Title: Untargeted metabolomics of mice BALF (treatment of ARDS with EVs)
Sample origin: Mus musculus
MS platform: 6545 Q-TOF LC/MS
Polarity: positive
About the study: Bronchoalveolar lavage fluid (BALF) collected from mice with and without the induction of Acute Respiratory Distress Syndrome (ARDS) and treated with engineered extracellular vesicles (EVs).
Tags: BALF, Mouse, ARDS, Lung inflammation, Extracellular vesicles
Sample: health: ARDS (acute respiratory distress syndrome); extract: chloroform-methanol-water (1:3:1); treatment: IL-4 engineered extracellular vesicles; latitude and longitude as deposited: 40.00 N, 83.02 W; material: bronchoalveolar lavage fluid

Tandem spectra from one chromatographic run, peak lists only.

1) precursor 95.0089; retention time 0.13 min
Abundant: [95.009]
Less abundant: [92.994 / 76.999 / 64.997]
Low abundance: [77.040]

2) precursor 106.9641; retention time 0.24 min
Abundant: [75.002 / 59.008 / 88.954 / 60.987 / 70.979]
Less abundant: [77.017 / 89.017 / 75.023 / 89.043 / 88.989 / 78.952 / 60.939 / 74.929]
Low abundance: [63.003]

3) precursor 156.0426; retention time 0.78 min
Abundant: [98.977 / 78.984 / 128.960 / 96.993 / 107.979 / 137.908 / 141.010 / 125.970 / 156.045]
Less abundant: [138.965 / 119.953 / 125.917 / 100.953 / 112.050]

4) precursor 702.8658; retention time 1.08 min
Abundant: [226.952]
Less abundant: [362.928 / 294.937 / 430.914 / 158.966 / 90.977]
Low abundance: [566.890 / 498.901]

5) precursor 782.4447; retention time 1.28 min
Abundant: [432.693 / 256.820 / 430.700 / 80.948 / 490.657 / 254.824 / 548.613 / 594.623 / 434.693 / 536.659 / 258.817]
Less abundant: [550.609 / 198.864 / 420.740]

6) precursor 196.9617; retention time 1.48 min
Abundant: [98.985 / 196.961 / 80.948]

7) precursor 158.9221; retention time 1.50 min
Abundant: [158.923 / 61.040]
Low abundance: [141.022 / 140.952]

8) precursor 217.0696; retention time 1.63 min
Abundant: [217.073]
Less abundant: [217.099 / 217.160 / 217.119]

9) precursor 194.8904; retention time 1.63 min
Abundant: [194.890]
Low abundance: [134.889 / 176.866 / 162.951]

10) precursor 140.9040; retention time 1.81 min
Abundant: [82.945 / 140.904 / 80.949]
Less abundant: [123.003]
Low abundance: [98.982 / 116.001]

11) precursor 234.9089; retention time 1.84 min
Abundant: [234.909]
Less abundant: [189.005 / 216.988 / 175.004]
Low abundance: [196.971 / 162.996 / 136.943 / 80.947 / 140.169 / 136.959 / 208.063 / 189.784 / 160.011 / 196.988]

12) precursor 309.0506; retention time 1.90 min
Abundant: [173.013 / 128.986]
Less abundant: [145.019 / 219.019 / 135.003 / 100.991]
Low abundance: [201.009 / 110.974 / 210.985 / 218.935 / 174.991 / 146.995 / 236.923 / 200.919]

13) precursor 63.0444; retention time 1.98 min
Abundant: [62.963]
Less abundant: [62.988 / 63.025]
Low abundance: [63.043 / 63.116 / 63.091]

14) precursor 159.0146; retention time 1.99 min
Abundant: [113.009 / 68.982 / 55.017]
Less abundant: [136.932 / 100.992 / 98.985 / 114.008 / 56.963]
Low abundance: [69.017 / 80.949 / 68.968 / 101.995 / 128.987 / 80.974]

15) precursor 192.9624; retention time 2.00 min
Abundant: [135.004 / 128.989 / 142.993 / 80.948]
Less abundant: [84.960 / 100.991 / 135.026 / 174.995 / 142.949 / 161.003 / 129.014 / 148.975 / 61.028]
Low abundance: [147.023]

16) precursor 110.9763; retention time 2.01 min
Abundant: [66.986]
Less abundant: [78.985 / 62.990 / 74.931 / 75.005 / 60.949]
Low abundance: [103.904 / 64.970 / 92.998 / 79.001 / 60.987 / 67.061 / 67.018]

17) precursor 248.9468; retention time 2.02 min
Abundant: [157.040 / 158.918 / 202.945]
Less abundant: [176.934 / 100.990 / 137.987 / 136.931 / 185.025 / 139.021 / 174.920 / 82.944]
Low abundance: [198.930 / 157.110]

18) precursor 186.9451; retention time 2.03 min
Abundant: [186.945]
Less abundant: [168.954 / 109.034 / 170.985 / 167.032]
Low abundance: [155.010 / 95.026 / 172.197 / 182.830 / 158.923 / 154.974 / 118.923 / 169.009 / 87.064]

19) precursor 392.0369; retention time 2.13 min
Abundant: [124.938]
Less abundant: [392.035 / 290.088 / 374.024 / 80.949]
Low abundance: [136.065 / 142.949 / 136.008 / 327.885 / 82.947 / 337.848 / 256.977 / 278.914 / 238.972]

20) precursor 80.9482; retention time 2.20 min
Abundant: [80.948]
Low abundance: [63.007]

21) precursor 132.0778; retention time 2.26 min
Abundant: [132.077]
Less abundant: [90.055 / 99.934 / 113.941]
Low abundance: [101.940 / 85.965 / 114.986 / 69.932 / 85.946 / 84.959 / 103.957 / 88.969 / 94.955]

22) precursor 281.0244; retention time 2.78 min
Abundant: [162.998]
Less abundant: [244.973 / 184.978 / 129.100 / 262.919 / 262.999 / 84.957 / 168.942 / 216.999 / 226.900]
Low abundance: [198.980 / 245.000 / 180.992 / 128.983]

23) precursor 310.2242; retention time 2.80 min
Abundant: [174.149 / 310.224]
Less abundant: [292.208 / 269.848 / 156.138 / 80.947 / 85.027 / 83.047 / 261.018 / 246.944]
Low abundance: [256.867 / 250.896 / 191.944 / 224.957]

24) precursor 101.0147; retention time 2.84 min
Abundant: [68.983]
Less abundant: [73.029 / 55.016 / 55.002]

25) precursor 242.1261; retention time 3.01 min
Abundant: [197.103]
Less abundant: [242.124 / 196.868 / 84.961 / 169.108 / 86.094]
Low abundance: [224.915 / 185.093 / 161.942 / 182.117 / 111.091 / 206.989 / 150.964 / 190.082]

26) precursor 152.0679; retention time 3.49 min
Abundant: [106.065 / 134.059 / 59.072]
Less abundant: [120.010 / 77.037 / 58.067 / 107.050 / 53.037 / 120.933 / 90.000 / 120.950]
Low abundance: [59.010 / 104.021 / 79.053]

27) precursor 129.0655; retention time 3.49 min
Abundant: [129.067 / 100.933 / 97.005 / 84.960]
Less abundant: [119.938 / 57.058 / 100.992 / 95.005 / 58.065 / 74.930 / 92.977 / 92.948]
Low abundance: [109.020 / 119.957]

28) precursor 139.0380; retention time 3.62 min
Abundant: [139.037]
Less abundant: [106.957 / 80.948]
Low abundance: [88.952 / 107.027 / 120.980 / 74.930 / 117.040 / 120.957 / 121.065 / 102.967 / 92.945 / 77.925 / 121.006]

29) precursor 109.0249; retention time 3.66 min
Abundant: [109.025 / 90.980]
Less abundant: [79.013 / 76.929 / 80.923 / 99.957]
Low abundance: [92.984 / 99.973 / 80.992 / 90.957 / 80.946]

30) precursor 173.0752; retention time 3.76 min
Abundant: [136.931 / 122.952 / 154.970 / 98.992 / 124.967 / 122.910 / 141.004 / 68.983 / 140.957 / 173.079]
Less abundant: [128.943 / 137.049 / 110.059 / 56.966]

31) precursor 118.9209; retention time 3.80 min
Abundant: [101.009 / 118.921]
Less abundant: [86.960 / 68.984]
Low abundance: [90.903 / 101.057 / 90.956 / 62.959 / 74.953 / 79.954 / 90.930 / 62.984]

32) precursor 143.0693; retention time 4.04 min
Abundant: [92.977 / 84.960 / 83.010 / 124.938 / 92.948 / 108.945 / 124.989 / 55.016 / 136.933]
Less abundant: [78.925 / 118.923 / 74.934 / 124.909]
Low abundance: [125.025]

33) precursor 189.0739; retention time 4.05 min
Abundant: [189.074]
Less abundant: [152.981 / 160.884]
Low abundance: [52.999 / 171.047 / 171.011 / 170.993 / 170.919 / 134.943 / 143.003 / 122.967 / 101.058 / 143.031 / 172.095]

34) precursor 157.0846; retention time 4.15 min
Abundant: [84.960 / 92.903 / 109.000 / 92.949 / 157.082 / 52.948 / 88.952 / 106.960]
Less abundant: [120.957 / 124.929 / 86.950 / 138.929 / 82.990]
Low abundance: [92.977]

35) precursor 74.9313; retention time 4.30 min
Abundant: [74.931 / 75.002]
Less abundant: [75.043]
Low abundance: [75.100 / 75.068 / 74.715 / 74.973 / 75.084]

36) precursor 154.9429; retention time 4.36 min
Abundant: [123.004 / 136.930 / 122.929]
Less abundant: [137.017]
Low abundance: [119.016 / 84.962 / 124.964 / 95.008]

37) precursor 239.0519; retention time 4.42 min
Abundant: [143.042]
Less abundant: [179.020 / 160.937 / 95.050 / 100.034 / 195.883 / 190.856 / 118.986 / 126.012 / 195.907]
Low abundance: [202.949 / 162.894 / 163.961 / 170.852]

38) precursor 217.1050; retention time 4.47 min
Abundant: [217.104]
Less abundant: [184.965 / 152.988 / 185.079 / 180.978 / 186.862]
Low abundance: [198.896 / 157.044 / 136.980 / 169.996 / 171.025 / 199.111 / 61.038 / 84.959]

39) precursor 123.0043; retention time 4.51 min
Abundant: [58.953 / 90.979 / 90.904]
Less abundant: [75.003 / 95.010 / 76.998]
Low abundance: [78.986 / 72.986 / 86.965 / 60.986 / 92.995 / 95.047 / 104.975 / 102.996]

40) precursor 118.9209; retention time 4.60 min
Abundant: [101.009 / 118.921 / 86.957]
Less abundant: [90.903]
Low abundance: [90.977 / 84.961 / 62.982 / 68.982 / 88.983 / 90.988 / 90.950 / 86.100 / 109.952 / 102.996]

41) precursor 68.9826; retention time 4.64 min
Abundant: [64.981]
Low abundance: [65.024]

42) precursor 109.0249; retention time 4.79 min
Abundant: [109.025]
Less abundant: [76.929 / 79.014 / 90.980 / 93.009 / 107.008]
Low abundance: [92.941 / 80.996 / 81.900 / 76.997 / 77.073 / 76.956]

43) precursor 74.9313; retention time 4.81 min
Abundant: [74.931]
Less abundant: [75.001 / 75.043]
Low abundance: [75.100]

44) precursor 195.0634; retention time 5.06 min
Abundant: [84.960]
Less abundant: [150.872 / 177.149 / 161.914 / 174.130 / 185.889 / 95.010]
Low abundance: [176.899 / 88.992 / 166.948 / 142.952 / 177.101 / 150.090 / 148.955]

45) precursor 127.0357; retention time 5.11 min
Abundant: [127.036 / 109.024]
Less abundant: [95.010 / 110.947 / 94.976]
Low abundance: [98.936 / 90.952 / 108.953 / 99.933 / 94.902 / 95.077 / 95.047]

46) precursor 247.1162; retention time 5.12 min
Abundant: [215.089 / 247.115]
Less abundant: [84.957 / 170.923]
Low abundance: [196.991 / 112.991 / 107.966 / 226.903 / 200.912 / 192.991 / 123.005 / 176.901 / 129.018 / 187.140]

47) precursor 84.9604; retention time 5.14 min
Abundant: [84.960]
Less abundant: [56.945 / 57.031]
Low abundance: [56.965]

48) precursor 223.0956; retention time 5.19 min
Abundant: [84.960 / 223.097 / 119.002 / 172.933 / 100.951 / 76.927]
Less abundant: [177.953 / 129.930 / 100.989 / 164.972 / 186.827 / 176.915 / 106.958 / 168.986]

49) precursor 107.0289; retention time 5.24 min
Abundant: [74.931 / 89.019 / 59.007]
Less abundant: [75.004 / 77.017 / 88.954]
Low abundance: [90.995 / 62.979]

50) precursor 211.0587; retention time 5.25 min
Abundant: [84.963 / 174.878 / 192.849 / 178.963 / 211.062 / 167.898 / 128.944 / 192.971 / 175.048 / 192.938 / 178.939]
Less abundant: [184.901 / 80.947 / 146.961]

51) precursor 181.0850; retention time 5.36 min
Abundant: [84.960]
Less abundant: [139.967 / 56.966 / 133.005 / 116.930 / 133.067 / 134.999 / 100.034 / 55.934 / 75.001 / 52.948 / 140.916 / 181.082 / 104.956]

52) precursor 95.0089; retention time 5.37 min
Abundant: [95.008]
Less abundant: [92.992 / 76.999 / 76.928]
Low abundance: [75.004 / 62.980 / 93.018 / 77.046]

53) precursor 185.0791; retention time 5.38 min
Abundant: [136.985 / 166.995 / 122.970 / 152.981]
Less abundant: [104.959 / 120.955 / 148.958 / 153.039 / 62.990 / 88.956 / 154.949 / 134.965 / 140.957 / 134.976]

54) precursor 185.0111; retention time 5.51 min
Abundant: [120.955 / 136.988 / 123.013 / 122.970 / 166.997]
Less abundant: [56.966 / 139.058 / 106.976 / 83.080 / 135.026 / 111.009 / 152.978 / 84.960 / 167.069]

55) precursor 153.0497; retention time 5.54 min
Abundant: [105.011 / 120.954 / 88.954 / 104.959 / 56.964 / 84.959 / 121.007 / 98.967 / 102.943 / 135.021 / 90.992 / 122.969 / 148.958 / 55.016]

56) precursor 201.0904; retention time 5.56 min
Abundant: [136.931]
Less abundant: [118.921 / 182.969]
Low abundance: [88.988 / 137.048 / 154.902 / 155.039 / 168.954 / 104.956 / 152.952 / 169.031 / 140.951 / 201.092 / 155.014]

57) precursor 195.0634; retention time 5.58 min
Abundant: [84.960]
Less abundant: [98.983 / 195.067 / 163.060 / 146.923 / 158.899 / 136.045 / 130.946 / 60.985 / 140.919 / 53.039 / 100.935 / 135.045 / 128.945]

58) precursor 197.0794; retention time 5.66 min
Abundant: [84.960 / 132.901 / 146.958 / 136.932 / 178.907]
Less abundant: [186.827 / 178.956 / 125.026 / 136.906 / 178.970 / 118.028 / 160.958 / 123.041 / 84.995]

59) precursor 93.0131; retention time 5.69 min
Abundant: [93.013]
Less abundant: [75.004]
Low abundance: [84.960 / 61.991 / 74.931 / 60.987 / 60.949 / 62.992 / 75.073]

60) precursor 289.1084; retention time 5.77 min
Abundant: [289.111]
Less abundant: [210.971 / 224.910 / 270.909 / 217.914 / 257.246 / 271.111]
Low abundance: [252.904 / 212.898 / 252.932 / 198.872 / 218.869 / 201.166 / 220.889]
